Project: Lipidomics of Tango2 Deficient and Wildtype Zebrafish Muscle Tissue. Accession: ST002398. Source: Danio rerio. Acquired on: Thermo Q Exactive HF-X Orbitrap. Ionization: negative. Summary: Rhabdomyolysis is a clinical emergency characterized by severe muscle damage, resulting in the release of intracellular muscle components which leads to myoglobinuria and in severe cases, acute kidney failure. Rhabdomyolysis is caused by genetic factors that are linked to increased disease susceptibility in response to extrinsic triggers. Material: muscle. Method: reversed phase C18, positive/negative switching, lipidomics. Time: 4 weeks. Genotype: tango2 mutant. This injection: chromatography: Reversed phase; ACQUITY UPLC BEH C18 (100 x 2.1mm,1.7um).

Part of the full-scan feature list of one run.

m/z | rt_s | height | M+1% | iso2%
725.6432 | 276 | 1.8e5 | - | -
414.0599 | 277 | 1.0e6 | 19 | 81
385.0092 | 277 | 2.4e5 | - | -
539.7885 | 277 | 1.7e5 | - | -
468.0691 | 279 | 6.5e5 | - | -
418.0533 | 279 | 3.0e5 | - | -
431.0121 | 279 | 2.7e5 | - | -
425.2579 | 279 | 1.9e5 | - | -
473.3065 | 279 | 1.7e5 | - | -
464.0754 | 280 | 1.8e6 | 27 | 89
303.2336 | 280 | 1.0e6 | 29 | -
863.5150 | 280 | 9.6e5 | 37 | -
436.0286 | 280 | 2.4e5 | - | -
201.8019 | 283 | 7.4e5 | - | -
411.3488 | 283 | 5.7e5 | - | -
464.1639 | 283 | 5.1e5 | - | -
305.0028 | 283 | 2.0e5 | - | -
408.9918 | 283 | 1.8e5 | - | -
373.0104 | 283 | 1.7e5 | - | -
394.9946 | 283 | 1.5e5 | - | -
496.1034 | 284 | 2.8e5 | - | -
420.9908 | 284 | 2.5e5 | - | -
361.0093 | 284 | 2.2e5 | - | -
861.0563 | 284 | 2.2e5 | - | -
434.0262 | 284 | 2.1e5 | - | -
381.1067 | 286 | 1.7e6 | 17 | 67
492.1096 | 286 | 1.4e6 | 31 | -
490.1125 | 286 | 1.2e6 | 34 | -
490.1796 | 286 | 5.2e5 | - | -
492.0888 | 286 | 4.7e5 | - | -
458.1296 | 286 | 4.5e5 | - | -
534.3582 | 286 | 4.3e5 | - | -
452.1400 | 286 | 2.4e5 | - | -
319.8172 | 286 | 2.1e5 | - | -
862.5423 | 286 | 2.1e5 | - | -
365.0033 | 286 | 2.0e5 | - | -
737.5826 | 286 | 1.9e5 | - | -
490.0916 | 287 | 4.8e5 | - | -
451.3801 | 287 | 3.7e5 | - | -
863.5981 | 287 | 3.4e5 | - | -
344.9969 | 287 | 2.4e5 | - | -
495.1091 | 287 | 2.3e5 | - | -
432.1239 | 288 | 3.0e5 | - | -
594.3791 | 288 | 2.9e5 | - | -
471.0249 | 288 | 2.5e5 | - | -
216.9889 | 288 | 2.5e5 | - | -
326.1879 | 290 | 2.2e5 | - | -
246.9999 | 290 | 2.0e5 | - | -
324.9907 | 290 | 2.0e5 | - | -
218.9303 | 291 | 3.3e5 | - | -
474.2871 | 291 | 3.1e5 | - | -
371.0669 | 291 | 2.5e5 | - | -
415.3215 | 291 | 2.1e5 | - | -
484.1455 | 293 | 5.7e5 | - | -
460.1552 | 293 | 2.9e5 | - | -
308.9975 | 293 | 2.1e5 | - | -
516.1280 | 294 | 2.0e6 | 20 | 84
520.1224 | 294 | 6.6e5 | - | -
735.5842 | 294 | 5.2e5 | - | -
478.1557 | 294 | 3.6e5 | - | -
395.3537 | 294 | 3.4e5 | - | -
387.0248 | 294 | 3.0e5 | - | -
438.0800 | 294 | 2.5e5 | - | -
297.1532 | 294 | 2.4e5 | - | -
502.0844 | 294 | 2.1e5 | - | -
320.9969 | 294 | 2.1e5 | - | -
407.1222 | 295 | 2.0e6 | - | -
461.1174 | 295 | 1.4e6 | 38 | 23
488.2003 | 295 | 1.1e6 | - | -
473.2834 | 295 | 7.3e5 | - | -
218.9197 | 295 | 7.3e5 | - | -
450.1036 | 295 | 4.1e5 | - | -
500.2093 | 295 | 4.0e5 | - | -
521.0219 | 295 | 3.6e5 | - | -
461.0034 | 295 | 2.7e5 | - | -
725.6443 | 295 | 2.4e5 | - | -
219.8918 | 295 | 2.2e5 | - | -
294.1830 | 295 | 2.0e5 | - | -
878.0804 | 295 | 2.0e5 | - | -
323.0129 | 295 | 1.6e5 | - | -
841.5322 | 297 | 1.8e6 | 71 | 29
409.1191 | 297 | 1.2e6 | 26 | 20
444.0692 | 297 | 1.0e6 | - | -
379.1586 | 297 | 4.2e5 | - | -
762.6026 | 297 | 3.0e5 | - | -
358.9946 | 297 | 2.0e5 | - | -
255.2331 | 297 | 1.7e5 | - | -
745.6123 | 298 | 7.5e5 | - | -
279.2332 | 298 | 5.7e5 | - | -
862.6362 | 298 | 5.6e5 | - | -
283.2644 | 298 | 5.0e5 | - | -
235.9261 | 298 | 2.9e5 | - | -
481.0093 | 298 | 2.8e5 | - | -
266.9865 | 298 | 2.6e5 | - | -
425.3640 | 298 | 2.4e5 | - | -
501.0157 | 298 | 2.4e5 | - | -
669.0522 | 298 | 2.2e5 | - | -
382.9944 | 298 | 2.1e5 | - | -
548.1784 | 300 | 5.8e5 | - | -
417.1661 | 300 | 4.7e5 | - | -
